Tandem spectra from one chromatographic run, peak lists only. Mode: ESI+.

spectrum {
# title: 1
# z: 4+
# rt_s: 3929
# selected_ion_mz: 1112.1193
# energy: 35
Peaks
1631.4291 / 10; 1519.2253 / 9; 1518.3944 / 100; 1409.0850 / 10
1364.2316 / 14; 1093.3700 / 9; 1050.3894 / 8; 1012.7332 / 22
952.7140 / 6; 704.7288 / 13; 681.7814 / 12; 648.2778 / 17
613.0802 / 9; 549.4095 / 6
}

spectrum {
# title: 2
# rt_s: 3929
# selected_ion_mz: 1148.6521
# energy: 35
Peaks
1137.4697 / 15; 961.7451 / 100; 926.7206 / 32; 926.0107 / 49
912.6012 / 15; 911.9056 / 16; 905.4863 / 12; 877.1289 / 11
876.4490 / 34; 868.3916 / 10; 827.0525 / 30; 770.4469 / 16
761.9065 / 12; 686.6974 / 10
}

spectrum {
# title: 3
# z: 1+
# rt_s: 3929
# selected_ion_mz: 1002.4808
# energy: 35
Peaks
984.3513 / 9; 918.6003 / 2; 873.0681 / 1; 855.3154 / 13
841.0378 / 1; 840.4033 / 100; 822.5205 / 20; 804.5420 / 2
786.4275 / 1; 765.5439 / 3; 711.5281 / 3; 693.5106 / 45
675.5541 / 5; 590.4663 / 1
}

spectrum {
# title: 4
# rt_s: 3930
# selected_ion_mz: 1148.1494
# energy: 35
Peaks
1130.3126 / 100; 1125.4772 / 36; 1075.3855 / 28; 1044.4966 / 41
1028.5640 / 17; 1014.6646 / 26; 931.4657 / 22; 918.7635 / 34
892.2665 / 27; 868.0745 / 55; 785.5417 / 22; 753.8056 / 35
427.5035 / 31; 346.3044 / 26
}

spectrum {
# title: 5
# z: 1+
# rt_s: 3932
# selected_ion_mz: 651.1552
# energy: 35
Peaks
633.3372 / 3; 632.4060 / 3; 565.1078 / 6; 519.1481 / 67
501.1829 / 1; 475.2266 / 5; 433.1237 / 5; 403.2465 / 2
313.0897 / 1; 271.0850 / 100
}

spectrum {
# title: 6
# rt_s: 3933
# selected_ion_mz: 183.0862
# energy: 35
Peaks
165.0232 / 100; 146.9848 / 64; 141.9065 / 11; 129.0275 / 11
123.0581 / 1; 111.0085 / 3; 98.9371 / 2; 87.0224 / 1
68.9446 / 3
}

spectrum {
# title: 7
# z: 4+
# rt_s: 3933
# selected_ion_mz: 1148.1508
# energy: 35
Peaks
1525.2509 / 13; 1468.9739 / 34; 1419.4607 / 61; 1369.8585 / 44
1334.3712 / 100; 1129.3912 / 18; 961.5767 / 27; 926.1136 / 23
904.9813 / 18; 896.9154 / 14; 876.4984 / 50; 867.8115 / 19
826.8362 / 16; 713.9876 / 15
}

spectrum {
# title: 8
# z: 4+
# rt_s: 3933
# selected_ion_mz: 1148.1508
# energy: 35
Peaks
1525.7200 / 16; 1469.6685 / 7; 1468.9879 / 22; 1419.9976 / 17
1419.3146 / 28; 1370.0948 / 41; 1334.5436 / 100; 961.7264 / 34
926.7368 / 10; 925.9899 / 20; 912.2031 / 11; 905.6155 / 10
876.4805 / 31; 826.9312 / 13
}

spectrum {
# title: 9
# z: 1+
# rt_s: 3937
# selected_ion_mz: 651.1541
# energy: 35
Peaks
633.4256 / 2; 632.5076 / 2; 607.2932 / 1; 565.1223 / 6
519.2366 / 59; 501.0925 / 2; 475.2144 / 3; 433.0475 / 5
403.2806 / 1; 313.1410 / 1; 271.1208 / 100
}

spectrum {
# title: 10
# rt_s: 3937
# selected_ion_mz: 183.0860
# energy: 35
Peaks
164.9893 / 100; 155.0100 / 1; 146.9681 / 60; 141.8472 / 12
129.0193 / 11; 123.0420 / 1; 110.9078 / 3; 99.0469 / 3
68.9915 / 3
}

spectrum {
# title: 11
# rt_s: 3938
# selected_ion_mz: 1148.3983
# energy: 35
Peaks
1129.7328 / 60; 994.5073 / 34; 986.4011 / 23; 961.6481 / 100
926.0825 / 83; 876.8208 / 61; 840.7926 / 32; 828.6127 / 34
827.0984 / 19; 820.6853 / 25; 818.0076 / 50; 791.4210 / 17
770.4417 / 37; 622.5021 / 20
}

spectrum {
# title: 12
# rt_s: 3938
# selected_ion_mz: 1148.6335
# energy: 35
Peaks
1122.1097 / 16; 962.2743 / 35; 961.6652 / 79; 938.5282 / 17
926.2561 / 100; 905.1556 / 69; 876.6492 / 51; 856.7559 / 19
827.5283 / 59; 826.9119 / 20; 818.4512 / 20; 770.9077 / 87
761.9229 / 15; 713.9724 / 29
}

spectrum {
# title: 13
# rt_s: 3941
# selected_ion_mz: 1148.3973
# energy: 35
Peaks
1137.4263 / 19; 961.6947 / 72; 947.5431 / 18; 926.0516 / 71
912.1261 / 30; 904.9360 / 28; 885.7235 / 20; 876.5520 / 63
869.5958 / 52; 848.4985 / 22; 826.8667 / 48; 799.2628 / 20
770.4598 / 100; 706.1120 / 25
}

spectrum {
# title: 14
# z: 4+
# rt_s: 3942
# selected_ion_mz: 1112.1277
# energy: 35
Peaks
1576.2328 / 5; 1519.0825 / 6; 1518.4095 / 100; 1469.8933 / 6
1409.0292 / 5; 1069.6595 / 6; 1037.1030 / 4; 1012.8538 / 26
982.9547 / 6; 907.3035 / 6; 753.5701 / 18; 704.8397 / 24
648.3372 / 10; 526.3999 / 6
}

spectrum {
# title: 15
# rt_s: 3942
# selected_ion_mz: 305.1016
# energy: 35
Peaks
287.2404 / 2; 286.0941 / 1; 202.9922 / 100
}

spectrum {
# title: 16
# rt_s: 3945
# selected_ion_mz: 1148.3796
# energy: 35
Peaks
1130.1177 / 20; 1063.6021 / 27; 961.5487 / 41; 925.8616 / 37
890.1115 / 56; 876.4950 / 100; 869.5229 / 32; 831.0597 / 26
827.1825 / 39; 818.0778 / 58; 770.5747 / 45; 714.1405 / 85
658.4850 / 20; 657.5640 / 25
}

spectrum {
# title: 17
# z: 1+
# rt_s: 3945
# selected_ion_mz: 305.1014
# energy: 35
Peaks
287.2103 / 3; 203.0210 / 100
}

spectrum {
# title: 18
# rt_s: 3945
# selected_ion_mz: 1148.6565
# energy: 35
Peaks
961.8094 / 83; 953.1276 / 16; 937.9740 / 17; 926.9674 / 15
926.0856 / 100; 905.1100 / 18; 876.6996 / 85; 855.6072 / 25
832.9987 / 14; 827.2286 / 54; 806.1136 / 13; 790.5530 / 15
687.2115 / 20; 677.8229 / 20
}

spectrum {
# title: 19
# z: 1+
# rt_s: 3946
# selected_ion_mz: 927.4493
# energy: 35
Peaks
909.5145 / 3; 908.7017 / 2; 891.4919 / 5; 873.4977 / 6
864.3932 / 1; 855.3849 / 2; 789.5139 / 3; 765.4050 / 100
747.3975 / 11; 730.5737 / 1; 676.5428 / 20; 644.5025 / 7
354.1981 / 1
}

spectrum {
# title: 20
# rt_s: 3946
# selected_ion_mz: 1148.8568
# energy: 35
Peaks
1097.8914 / 10; 1057.1082 / 14; 961.7916 / 100; 952.3744 / 10
926.8010 / 31; 925.9990 / 38; 912.3217 / 17; 876.6616 / 69
826.9738 / 19; 818.3538 / 18; 812.3926 / 10; 770.6100 / 30
714.4552 / 16; 622.6173 / 14
}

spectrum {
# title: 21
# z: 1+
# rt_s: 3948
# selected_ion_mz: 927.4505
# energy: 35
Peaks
909.4439 / 4; 891.6702 / 5; 873.4930 / 4; 855.5976 / 1
843.6016 / 1; 807.3925 / 2; 789.4295 / 2; 765.4052 / 100
747.4962 / 8; 730.4311 / 2; 676.4849 / 17; 644.5772 / 6
642.5526 / 2
}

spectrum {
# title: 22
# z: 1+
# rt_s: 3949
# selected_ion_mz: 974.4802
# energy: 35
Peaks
956.4006 / 5; 899.4738 / 2; 845.3974 / 9; 827.4111 / 10
812.3996 / 100; 794.3837 / 8; 776.6086 / 2; 737.5949 / 4
683.4080 / 15; 665.6257 / 42; 664.9717 / 10; 663.2090 / 3
647.4822 / 5; 487.4584 / 2
}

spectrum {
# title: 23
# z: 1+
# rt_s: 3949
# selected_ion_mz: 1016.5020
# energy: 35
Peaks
998.2891 / 19; 941.5966 / 17; 887.4695 / 29; 869.5210 / 9
854.3428 / 100; 836.4357 / 26; 819.6201 / 5; 818.3929 / 6
725.3640 / 29; 707.4857 / 19; 689.0892 / 5; 622.3996 / 7
529.5726 / 9; 308.0007 / 44
}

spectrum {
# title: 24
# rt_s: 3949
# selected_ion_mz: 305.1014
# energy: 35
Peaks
287.1395 / 2; 203.0326 / 100
}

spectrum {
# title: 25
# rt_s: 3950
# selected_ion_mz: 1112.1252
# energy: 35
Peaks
1093.6499 / 35; 1069.8225 / 14; 1012.6993 / 25; 796.0229 / 14
787.8601 / 16; 775.6394 / 22; 704.9443 / 100; 682.3073 / 24
681.3618 / 19; 673.0736 / 43; 649.0081 / 28; 648.4035 / 58
591.1079 / 17; 535.4854 / 20
}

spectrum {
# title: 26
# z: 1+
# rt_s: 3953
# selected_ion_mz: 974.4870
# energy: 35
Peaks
956.6696 / 5; 955.8989 / 3; 899.8248 / 2; 845.4089 / 6
827.4644 / 9; 812.4108 / 100; 794.5139 / 10; 776.5710 / 2
737.4700 / 3; 683.4651 / 15; 665.4161 / 54; 647.3620 / 5
562.4474 / 3; 487.5261 / 2
}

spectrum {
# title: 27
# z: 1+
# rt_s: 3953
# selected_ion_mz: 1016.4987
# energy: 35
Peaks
998.4463 / 25; 980.3531 / 5; 941.5371 / 6; 887.5011 / 25
869.4877 / 7; 854.3687 / 100; 836.4049 / 21; 818.3230 / 11
725.3846 / 18; 707.5493 / 11; 689.5217 / 12; 529.3799 / 11
470.3116 / 5; 308.1500 / 37
}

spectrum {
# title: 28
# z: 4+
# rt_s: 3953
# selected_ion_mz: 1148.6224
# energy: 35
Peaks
1469.5746 / 8; 1468.7924 / 6; 1419.6136 / 35; 1370.1174 / 25
1334.5861 / 100; 961.7710 / 47; 925.9827 / 20; 912.2281 / 8
905.0492 / 5; 876.5310 / 20; 827.1628 / 17; 818.4963 / 5
770.5705 / 17; 686.4962 / 5
}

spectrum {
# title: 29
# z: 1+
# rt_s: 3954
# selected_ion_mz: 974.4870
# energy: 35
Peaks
956.5228 / 6; 899.5200 / 4; 845.3829 / 9; 827.3233 / 12
813.5157 / 43; 812.4081 / 100; 795.4075 / 4; 794.4669 / 9
737.5304 / 4; 684.5031 / 6; 683.3845 / 19; 666.5362 / 19
665.4649 / 49; 647.5445 / 5
}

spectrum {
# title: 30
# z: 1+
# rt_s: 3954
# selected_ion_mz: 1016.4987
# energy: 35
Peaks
999.4873 / 12; 998.4319 / 58; 980.4607 / 13; 888.2626 / 14
887.3936 / 18; 855.4056 / 54; 854.3705 / 100; 837.4995 / 14
836.4498 / 39; 818.5491 / 12; 725.2462 / 16; 707.4362 / 12
461.3355 / 17; 308.0863 / 64
}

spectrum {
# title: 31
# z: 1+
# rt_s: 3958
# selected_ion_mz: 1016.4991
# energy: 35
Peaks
998.3606 / 31; 997.7446 / 9; 980.6526 / 7; 887.4106 / 13
869.5795 / 6; 854.4628 / 100; 836.5217 / 25; 818.5621 / 13
725.3381 / 18; 707.4072 / 13; 689.5388 / 11; 529.3649 / 10
461.4086 / 8; 308.1910 / 36
}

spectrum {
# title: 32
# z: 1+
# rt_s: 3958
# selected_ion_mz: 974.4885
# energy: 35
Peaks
956.5012 / 5; 899.6083 / 4; 845.3742 / 9; 827.4832 / 8
812.4017 / 100; 794.5865 / 7; 793.9344 / 2; 776.5500 / 2
737.4340 / 5; 683.4516 / 19; 665.4603 / 42; 647.5546 / 4
562.3837 / 2; 487.3624 / 2
}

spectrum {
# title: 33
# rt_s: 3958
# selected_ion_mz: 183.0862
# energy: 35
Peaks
164.9544 / 100; 146.9792 / 63; 141.8310 / 12; 129.0484 / 11
122.9803 / 1; 110.9382 / 3; 99.0096 / 3; 87.0371 / 1
69.0088 / 4
}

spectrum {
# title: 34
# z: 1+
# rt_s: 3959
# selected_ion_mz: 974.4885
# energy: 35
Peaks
956.4964 / 5; 899.6579 / 4; 845.4586 / 10; 827.4108 / 8
813.4650 / 39; 812.4079 / 100; 795.5421 / 4; 794.4842 / 8
737.4592 / 4; 684.5171 / 6; 683.3685 / 19; 666.5347 / 15
665.4764 / 38; 647.4052 / 3
}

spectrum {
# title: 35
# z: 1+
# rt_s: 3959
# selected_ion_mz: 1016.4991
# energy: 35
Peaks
999.5518 / 14; 998.4695 / 36; 888.3142 / 9; 887.4463 / 24
855.3793 / 29; 854.4203 / 100; 837.4866 / 13; 836.4546 / 26
768.5037 / 9; 725.3398 / 18; 707.5104 / 13; 689.5295 / 10
529.5133 / 11; 308.1021 / 56
}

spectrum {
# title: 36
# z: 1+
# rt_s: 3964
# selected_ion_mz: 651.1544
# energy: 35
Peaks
633.6201 / 1; 632.9135 / 3; 631.9041 / 1; 565.1093 / 5
519.1538 / 58; 501.2420 / 1; 475.1467 / 4; 433.1816 / 5
403.1404 / 2; 313.1170 / 1; 271.1879 / 100
}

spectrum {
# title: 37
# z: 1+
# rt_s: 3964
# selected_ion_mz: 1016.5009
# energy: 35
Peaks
998.4099 / 37; 980.5427 / 11; 887.3298 / 27; 869.4548 / 10
855.5106 / 21; 854.3982 / 100; 837.4885 / 9; 836.4136 / 36
818.4193 / 11; 725.2981 / 17; 707.4395 / 15; 529.4995 / 11
461.4908 / 13; 308.1310 / 56
}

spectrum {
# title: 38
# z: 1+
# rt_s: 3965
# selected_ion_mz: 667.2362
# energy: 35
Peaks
650.9774 / 15; 649.4731 / 100; 648.5066 / 86; 631.5086 / 21
610.5860 / 22; 535.6066 / 14; 505.0194 / 27; 487.2233 / 15
482.4349 / 14; 455.0521 / 26; 436.1904 / 19; 419.1520 / 14
291.2792 / 14; 287.1630 / 49
}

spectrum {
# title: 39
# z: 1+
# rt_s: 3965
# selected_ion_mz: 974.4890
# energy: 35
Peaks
956.4666 / 2; 899.4922 / 3; 846.4571 / 4; 845.3352 / 13
827.4612 / 5; 813.4419 / 34; 812.4236 / 100; 795.5692 / 4
794.4503 / 10; 737.5205 / 4; 684.4055 / 8; 683.4460 / 26
666.4777 / 10; 665.4460 / 26
}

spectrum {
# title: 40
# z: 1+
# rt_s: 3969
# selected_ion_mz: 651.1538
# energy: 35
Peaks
633.3428 / 2; 632.4294 / 2; 607.2201 / 1; 565.1005 / 7
519.1743 / 67; 501.1968 / 2; 475.2347 / 3; 433.0797 / 5
403.1653 / 3; 271.0997 / 100
}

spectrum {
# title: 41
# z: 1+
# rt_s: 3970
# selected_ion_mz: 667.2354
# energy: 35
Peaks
649.2548 / 100; 648.5345 / 26; 639.3817 / 12; 631.4001 / 11
619.3553 / 12; 606.8901 / 28; 542.3904 / 16; 535.4318 / 16
521.5469 / 13; 505.1054 / 60; 486.6923 / 20; 436.2760 / 16
362.0568 / 14; 287.1599 / 37
}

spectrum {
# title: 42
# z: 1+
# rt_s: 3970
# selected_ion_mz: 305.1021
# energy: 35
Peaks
287.2642 / 3; 203.0191 / 100
}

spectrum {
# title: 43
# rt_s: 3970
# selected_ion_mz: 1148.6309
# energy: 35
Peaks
1088.3745 / 12; 961.6506 / 100; 952.5297 / 15; 926.3729 / 57
912.0123 / 21; 905.2566 / 34; 889.9229 / 11; 876.4897 / 52
867.5430 / 17; 826.9972 / 42; 819.8540 / 13; 770.5553 / 41
686.1957 / 11; 622.3637 / 23
}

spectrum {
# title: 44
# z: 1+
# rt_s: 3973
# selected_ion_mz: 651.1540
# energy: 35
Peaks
633.2778 / 2; 632.4464 / 2; 607.3096 / 1; 565.2154 / 6
519.1511 / 57; 475.1359 / 4; 433.2258 / 4; 403.2150 / 2
313.1183 / 1; 271.0635 / 100
}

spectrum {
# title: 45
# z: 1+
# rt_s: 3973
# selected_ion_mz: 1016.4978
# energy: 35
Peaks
1000.5663 / 13; 999.3440 / 39; 888.5365 / 16; 856.4205 / 21
855.4172 / 100; 854.4042 / 18; 837.4814 / 37; 836.5134 / 11
726.4966 / 10; 725.6943 / 8; 708.4736 / 9; 462.5177 / 9
309.1860 / 10; 308.1630 / 34
}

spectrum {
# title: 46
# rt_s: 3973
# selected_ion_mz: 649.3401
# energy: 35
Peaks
631.3234 / 100; 630.2889 / 24; 617.1554 / 10; 616.3954 / 13
613.4444 / 27; 587.5372 / 13; 572.6942 / 15; 535.7448 / 10
487.5146 / 10; 475.2153 / 14; 442.2006 / 10; 417.4694 / 11
371.9860 / 14; 349.3750 / 18
}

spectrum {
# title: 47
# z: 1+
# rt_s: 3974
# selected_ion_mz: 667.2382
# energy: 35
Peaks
649.2700 / 98; 648.2411 / 100; 623.4241 / 29; 621.0275 / 37
587.2659 / 21; 554.2571 / 20; 505.2693 / 41; 486.4598 / 36
482.3605 / 28; 425.4118 / 20; 416.9150 / 25; 325.2774 / 45
307.3085 / 29; 286.9914 / 43
}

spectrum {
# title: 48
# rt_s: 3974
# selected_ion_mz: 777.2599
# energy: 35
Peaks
759.2047 / 6; 758.2928 / 3; 744.5899 / 1; 643.5462 / 1
537.2188 / 1; 529.1628 / 14; 519.1802 / 41; 511.3654 / 3
460.9882 / 2; 452.8598 / 1; 432.9733 / 3; 367.1542 / 2
313.2060 / 3; 271.1151 / 100
}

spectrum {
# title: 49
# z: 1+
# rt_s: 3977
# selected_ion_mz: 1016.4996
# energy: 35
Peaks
999.5237 / 8; 998.4684 / 39; 980.4609 / 9; 941.4626 / 9
887.3923 / 26; 855.4474 / 20; 854.3806 / 100; 836.3792 / 39
818.4321 / 9; 725.3186 / 15; 707.4064 / 13; 529.4730 / 9
461.3835 / 9; 308.1053 / 45
}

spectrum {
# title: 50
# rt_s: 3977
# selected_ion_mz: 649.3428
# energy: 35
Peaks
639.4697 / 24; 632.2202 / 23; 631.3729 / 100; 630.4886 / 55
621.8804 / 21; 618.0009 / 19; 617.2232 / 18; 605.5898 / 13
587.5121 / 34; 569.3847 / 18; 567.8542 / 22; 470.3167 / 15
467.2601 / 15; 349.3608 / 15
}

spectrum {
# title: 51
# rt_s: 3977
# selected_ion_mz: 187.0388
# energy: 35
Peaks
159.0634 / 16; 145.9169 / 2; 144.9776 / 2; 143.0364 / 100
130.9830 / 13; 126.9450 / 1; 115.0087 / 24
}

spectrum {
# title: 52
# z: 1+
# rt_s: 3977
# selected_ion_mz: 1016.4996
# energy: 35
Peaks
1000.4546 / 11; 999.4175 / 45; 942.5249 / 13; 888.4340 / 22
856.4160 / 30; 855.3876 / 100; 854.5212 / 21; 837.4507 / 36
836.6748 / 10; 819.5250 / 16; 726.3448 / 16; 708.5306 / 12
309.0772 / 13; 308.1416 / 50
}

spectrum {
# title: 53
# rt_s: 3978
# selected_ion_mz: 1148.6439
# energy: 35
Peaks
962.3815 / 21; 961.6375 / 100; 926.9296 / 15; 926.0774 / 37
912.4458 / 16; 876.6616 / 54; 869.5383 / 12; 827.1124 / 37
818.3917 / 18; 810.9705 / 12; 770.6142 / 19; 762.6169 / 14
704.9901 / 17; 593.0314 / 13
}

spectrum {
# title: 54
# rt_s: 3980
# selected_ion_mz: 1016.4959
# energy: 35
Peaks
998.4956 / 34; 980.3923 / 11; 941.5231 / 12; 887.5188 / 16
854.3411 / 100; 836.4988 / 29; 818.4973 / 17; 725.4741 / 18
707.5168 / 10; 689.4966 / 7; 529.4077 / 9; 511.4182 / 6
461.4171 / 8; 308.1394 / 59
}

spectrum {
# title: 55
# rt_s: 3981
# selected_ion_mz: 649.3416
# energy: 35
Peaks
631.4477 / 100; 630.4800 / 52; 619.4125 / 15; 617.5571 / 26
613.0267 / 13; 608.1226 / 10; 587.5107 / 17; 585.5189 / 10
578.7840 / 10; 556.4341 / 10; 523.3781 / 15; 408.3813 / 19
403.2603 / 14; 286.1169 / 12
}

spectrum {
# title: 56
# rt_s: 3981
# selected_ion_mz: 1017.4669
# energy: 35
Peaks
999.5375 / 9; 998.3392 / 39; 980.4376 / 10; 887.4299 / 22
869.4934 / 10; 855.4280 / 27; 854.3701 / 100; 837.5597 / 8
836.5043 / 37; 725.2889 / 24; 707.9564 / 9; 707.3223 / 9
529.4572 / 11; 308.1452 / 64
}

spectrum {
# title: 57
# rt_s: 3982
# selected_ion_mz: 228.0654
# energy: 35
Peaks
217.0923 / 13; 214.1931 / 8; 211.1943 / 39; 210.1040 / 71
208.0344 / 13; 207.1615 / 6; 200.1871 / 12; 193.1085 / 7
191.9614 / 19; 187.0001 / 100; 184.1056 / 10; 182.0803 / 21
168.1212 / 12; 156.0178 / 9
}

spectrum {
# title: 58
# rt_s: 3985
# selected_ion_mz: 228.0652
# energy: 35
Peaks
218.8537 / 7; 216.9235 / 32; 212.9434 / 6; 211.0365 / 29
210.0068 / 51; 208.1389 / 27; 206.8287 / 25; 199.9725 / 14
191.9223 / 7; 186.9960 / 100; 182.0485 / 25; 145.9064 / 9
143.0714 / 6; 135.1346 / 6
}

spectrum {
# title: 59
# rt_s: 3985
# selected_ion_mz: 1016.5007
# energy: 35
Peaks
998.4358 / 26; 980.3394 / 14; 887.3757 / 26; 854.3739 / 100
836.4086 / 29; 818.3431 / 6; 779.5375 / 7; 725.3185 / 26
707.4946 / 13; 689.6431 / 9; 529.3126 / 9; 470.2524 / 6
461.4575 / 11; 308.0671 / 49
}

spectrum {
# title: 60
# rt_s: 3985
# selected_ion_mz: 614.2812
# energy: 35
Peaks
605.1772 / 16; 596.3709 / 78; 595.4649 / 100; 586.5875 / 14
581.5609 / 19; 577.3624 / 22; 570.5233 / 15; 569.2466 / 26
557.3311 / 14; 551.3774 / 20; 550.6097 / 16; 428.2509 / 15
361.2284 / 15; 289.2745 / 32
}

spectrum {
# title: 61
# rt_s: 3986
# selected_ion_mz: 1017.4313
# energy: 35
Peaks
999.6404 / 10; 998.4535 / 46; 980.4951 / 12; 887.3212 / 23
869.3517 / 9; 855.5050 / 30; 854.3469 / 100; 836.4639 / 34
818.4056 / 17; 725.2966 / 31; 707.4388 / 24; 689.5302 / 10
461.4818 / 11; 308.2015 / 57
}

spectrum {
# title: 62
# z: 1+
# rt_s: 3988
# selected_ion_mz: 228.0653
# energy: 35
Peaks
217.0253 / 42; 216.0464 / 20; 211.0800 / 21; 210.0651 / 100
208.0768 / 70; 207.1441 / 22; 200.1695 / 33; 193.1449 / 19
186.8409 / 81; 185.1258 / 15; 182.1615 / 28; 172.0456 / 16
170.0885 / 13; 168.2142 / 14
}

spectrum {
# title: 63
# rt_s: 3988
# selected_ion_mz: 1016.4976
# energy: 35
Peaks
998.2773 / 28; 980.4307 / 7; 941.4711 / 7; 887.4927 / 20
869.3988 / 8; 854.5032 / 100; 853.7755 / 12; 836.5372 / 25
818.5573 / 9; 725.4382 / 21; 707.5994 / 8; 689.4943 / 13
529.4208 / 8; 308.2140 / 58
}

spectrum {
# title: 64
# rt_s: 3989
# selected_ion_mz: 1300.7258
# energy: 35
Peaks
1282.8743 / 18; 1267.6394 / 100; 1212.7903 / 94; 1172.1177 / 75
611.4304 / 21
}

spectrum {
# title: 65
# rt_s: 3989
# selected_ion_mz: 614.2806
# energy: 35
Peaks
597.9752 / 16; 596.2940 / 100; 595.4922 / 85; 587.0245 / 13
570.2878 / 35; 569.3282 / 26; 561.5156 / 13; 557.0450 / 14
534.4433 / 17; 489.2964 / 19; 470.4599 / 14; 446.2414 / 16
332.1472 / 12; 271.0834 / 18
}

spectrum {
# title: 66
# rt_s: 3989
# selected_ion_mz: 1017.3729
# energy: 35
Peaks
999.4150 / 11; 998.5034 / 45; 941.4006 / 8; 887.3776 / 22
855.3624 / 27; 854.4207 / 100; 851.5983 / 11; 836.4204 / 30
818.5880 / 14; 725.4343 / 14; 707.3275 / 7; 470.1480 / 9
461.3813 / 8; 308.1575 / 54
}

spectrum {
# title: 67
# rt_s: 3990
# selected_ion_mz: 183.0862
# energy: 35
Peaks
170.9752 / 6; 164.9539 / 100; 161.9427 / 26; 154.9911 / 2
146.9682 / 51; 141.9417 / 13; 129.0064 / 10; 123.0381 / 3
111.0352 / 3; 98.9671 / 2; 69.0204 / 3
}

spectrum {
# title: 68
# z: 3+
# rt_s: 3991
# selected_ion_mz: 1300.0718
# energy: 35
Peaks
1706.4658 / 100; 1486.9766 / 86; 1414.4381 / 35; 1282.6650 / 46
1265.1219 / 36; 1246.2693 / 15; 1243.0122 / 30; 1241.5493 / 26
1210.3604 / 43; 1192.7322 / 7; 1187.6763 / 18; 1181.0758 / 10
855.1940 / 19; 460.4581 / 7
}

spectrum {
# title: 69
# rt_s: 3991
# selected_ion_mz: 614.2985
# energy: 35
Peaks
596.3344 / 52; 595.3853 / 100; 585.2797 / 23; 582.1810 / 15
577.3651 / 20; 570.4736 / 28; 569.4639 / 22; 567.9735 / 14
564.1437 / 25; 556.4450 / 14; 456.1987 / 17; 422.1821 / 21
361.1052 / 22; 249.1810 / 15
}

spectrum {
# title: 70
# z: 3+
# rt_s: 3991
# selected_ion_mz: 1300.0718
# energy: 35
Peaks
1851.7194 / 56; 1583.1025 / 14; 1550.2909 / 100; 1282.6375 / 31
1269.1726 / 25; 1257.0168 / 37; 1239.9352 / 16; 1190.2922 / 28
1172.0579 / 14; 1166.7019 / 34; 1062.2130 / 13; 906.0848 / 10
799.6559 / 21
}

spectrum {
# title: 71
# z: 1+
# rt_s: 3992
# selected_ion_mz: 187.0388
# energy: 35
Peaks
169.9507 / 2; 160.0183 / 16; 158.9958 / 4; 144.0237 / 100
142.9996 / 27; 132.1197 / 11; 131.1033 / 4; 116.0485 / 21
115.0847 / 10
}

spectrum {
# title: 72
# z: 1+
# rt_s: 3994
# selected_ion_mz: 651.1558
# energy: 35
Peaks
633.3628 / 2; 632.5478 / 2; 607.0347 / 1; 565.1636 / 5
519.1373 / 55; 501.2922 / 2; 475.1583 / 4; 433.1725 / 4
403.2465 / 3; 271.0525 / 100; 184.1246 / 2
}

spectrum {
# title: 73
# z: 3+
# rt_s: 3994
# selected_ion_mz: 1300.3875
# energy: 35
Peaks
1281.6237 / 76; 1279.0181 / 86; 1271.6454 / 24; 1264.3931 / 68
1143.9495 / 47; 1043.6445 / 100; 866.5625 / 16; 783.6210 / 14
}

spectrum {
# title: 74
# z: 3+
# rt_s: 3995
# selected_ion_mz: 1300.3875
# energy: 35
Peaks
1550.4501 / 100; 1257.9482 / 75; 1250.0427 / 38; 1194.3928 / 7
1152.2173 / 66; 862.8191 / 20; 859.7833 / 48
}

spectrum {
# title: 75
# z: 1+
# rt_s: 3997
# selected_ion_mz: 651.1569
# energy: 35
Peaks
633.4067 / 2; 632.3743 / 3; 565.1437 / 7; 519.1565 / 62
501.2695 / 2; 475.0963 / 4; 433.0893 / 5; 403.1550 / 2
313.1364 / 1; 271.1036 / 100; 184.1461 / 1
}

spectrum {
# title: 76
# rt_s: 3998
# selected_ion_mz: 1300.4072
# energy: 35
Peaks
1289.9851 / 44; 1281.5127 / 100; 1263.5146 / 23; 1245.3641 / 19
1214.7668 / 29; 1170.5125 / 22; 1130.8010 / 40; 1110.4241 / 12
}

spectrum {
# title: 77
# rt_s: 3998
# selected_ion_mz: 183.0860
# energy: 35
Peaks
170.8976 / 11; 170.1626 / 1; 165.0563 / 100; 161.9377 / 34
146.9749 / 61; 141.9409 / 15; 128.9437 / 10; 123.0215 / 1
110.9575 / 3; 99.0043 / 2; 86.9393 / 1; 69.0040 / 4
}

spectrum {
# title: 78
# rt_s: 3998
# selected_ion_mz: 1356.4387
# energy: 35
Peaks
1304.4961 / 7; 1303.7844 / 14; 1297.3168 / 7; 1269.5811 / 5
1247.4877 / 48; 1231.9261 / 21; 1218.9009 / 9; 1198.3340 / 100
1192.5081 / 6; 1186.5728 / 3; 1183.5012 / 8; 1154.8350 / 6
1033.3643 / 5; 570.5038 / 5
}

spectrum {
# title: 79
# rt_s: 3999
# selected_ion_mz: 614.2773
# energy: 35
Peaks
598.0229 / 23; 596.1757 / 95; 595.3444 / 100; 585.3704 / 19
570.4025 / 55; 569.5322 / 59; 545.3214 / 21; 533.3561 / 37
531.0320 / 21; 519.8348 / 21; 507.0833 / 24; 360.9916 / 49
350.8450 / 25; 348.9432 / 19
}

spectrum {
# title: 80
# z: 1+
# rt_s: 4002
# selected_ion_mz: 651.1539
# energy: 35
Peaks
633.4457 / 1; 632.4220 / 2; 607.3215 / 2; 565.2020 / 6
519.2295 / 52; 501.1401 / 1; 475.1741 / 2; 433.2122 / 5
403.3229 / 2; 271.0954 / 100
}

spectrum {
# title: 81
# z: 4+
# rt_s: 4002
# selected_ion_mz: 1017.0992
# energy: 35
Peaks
1183.3396 / 44; 1155.5162 / 47; 1120.0349 / 53; 1063.5100 / 47
999.5752 / 50; 998.8900 / 52; 970.7032 / 31; 887.3705 / 29
878.7939 / 41; 855.5107 / 65; 854.5149 / 100; 851.2012 / 27
837.3501 / 49; 308.1106 / 45
}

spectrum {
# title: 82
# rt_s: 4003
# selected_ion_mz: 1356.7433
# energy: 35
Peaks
1338.8687 / 8; 1338.0413 / 5; 1303.8638 / 14; 1297.5715 / 7
1270.0173 / 6; 1263.7048 / 5; 1247.9888 / 40; 1247.3511 / 41
1232.2590 / 34; 1218.9607 / 16; 1198.4200 / 100; 1183.5364 / 11
1154.9491 / 13; 570.4310 / 9
}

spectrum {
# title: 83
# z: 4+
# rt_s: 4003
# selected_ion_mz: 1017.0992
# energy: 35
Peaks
1268.7402 / 23; 1247.5696 / 23; 1183.3457 / 19; 1156.1077 / 60
1155.3896 / 76; 1120.0928 / 19; 1063.8990 / 73; 999.4270 / 43
981.5658 / 29; 970.8849 / 100; 878.6765 / 65; 855.3674 / 41
777.7878 / 22; 308.1802 / 23
}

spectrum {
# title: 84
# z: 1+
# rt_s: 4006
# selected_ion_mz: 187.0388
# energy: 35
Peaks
187.0396 / 4; 169.0927 / 1; 159.0179 / 17; 143.0418 / 100
131.0326 / 15; 115.0328 / 20
}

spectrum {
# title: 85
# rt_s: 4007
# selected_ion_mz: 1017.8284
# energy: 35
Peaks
999.3842 / 64; 971.2046 / 98; 970.5427 / 100; 957.4630 / 22
914.0835 / 26; 888.3884 / 30; 878.7450 / 86; 869.6648 / 34
855.4335 / 82; 851.4313 / 21; 837.4083 / 55; 765.6006 / 64
473.8399 / 21; 308.1606 / 40
}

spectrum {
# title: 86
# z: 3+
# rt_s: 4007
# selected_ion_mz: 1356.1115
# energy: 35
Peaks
1847.2054 / 7; 1797.0096 / 100; 1648.2418 / 21; 1591.5641 / 8
1461.0116 / 10; 1460.2025 / 6; 1404.0475 / 12; 1303.7651 / 7
1247.4426 / 37; 1231.9998 / 27; 1218.8264 / 8; 1198.3564 / 75
1183.3530 / 8; 570.6387 / 7
}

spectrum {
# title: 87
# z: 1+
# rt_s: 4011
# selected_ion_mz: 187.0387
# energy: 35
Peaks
159.0700 / 19; 142.9624 / 100; 131.0538 / 16; 115.0420 / 20
}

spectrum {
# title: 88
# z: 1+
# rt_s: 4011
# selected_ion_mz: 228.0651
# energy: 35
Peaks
215.9559 / 9; 212.0388 / 7; 211.1157 / 14; 210.1518 / 100
209.0005 / 11; 208.1603 / 31; 200.1741 / 29; 199.1834 / 9
192.0842 / 9; 182.1731 / 29; 172.0567 / 10; 165.9328 / 8
129.9835 / 18; 118.0675 / 7
}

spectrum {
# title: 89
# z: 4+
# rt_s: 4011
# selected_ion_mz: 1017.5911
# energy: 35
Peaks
1268.8140 / 73; 1247.4358 / 33; 1155.8481 / 76; 1063.6736 / 51
999.6926 / 68; 998.9917 / 43; 998.1512 / 53; 981.6523 / 37
970.5972 / 48; 878.5497 / 41; 855.5653 / 75; 854.5154 / 82
765.7202 / 33; 308.1722 / 100
}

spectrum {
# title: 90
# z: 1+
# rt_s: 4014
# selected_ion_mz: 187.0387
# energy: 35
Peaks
187.0403 / 5; 159.0324 / 17; 143.0288 / 100; 131.0390 / 13
115.0133 / 21
}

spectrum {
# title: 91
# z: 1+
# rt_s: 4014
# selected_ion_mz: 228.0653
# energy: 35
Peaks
211.2569 / 7; 210.1427 / 82; 208.1855 / 16; 192.0553 / 5
186.9798 / 100; 186.1923 / 10; 182.1562 / 25; 180.1684 / 5
172.1368 / 4; 170.0796 / 9; 169.1547 / 4; 168.1022 / 6
156.0112 / 4; 150.0484 / 7
}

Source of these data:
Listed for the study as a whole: Petroselinum crispum, blank sample
MS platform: LTQ-FT (Thermo Fisher Scientific)
Sample: treatment: cultivation shelf grown; organism: Petroselinum crispum; tissue: shoot
Dataset: LC-MS analysis of parsley
Repository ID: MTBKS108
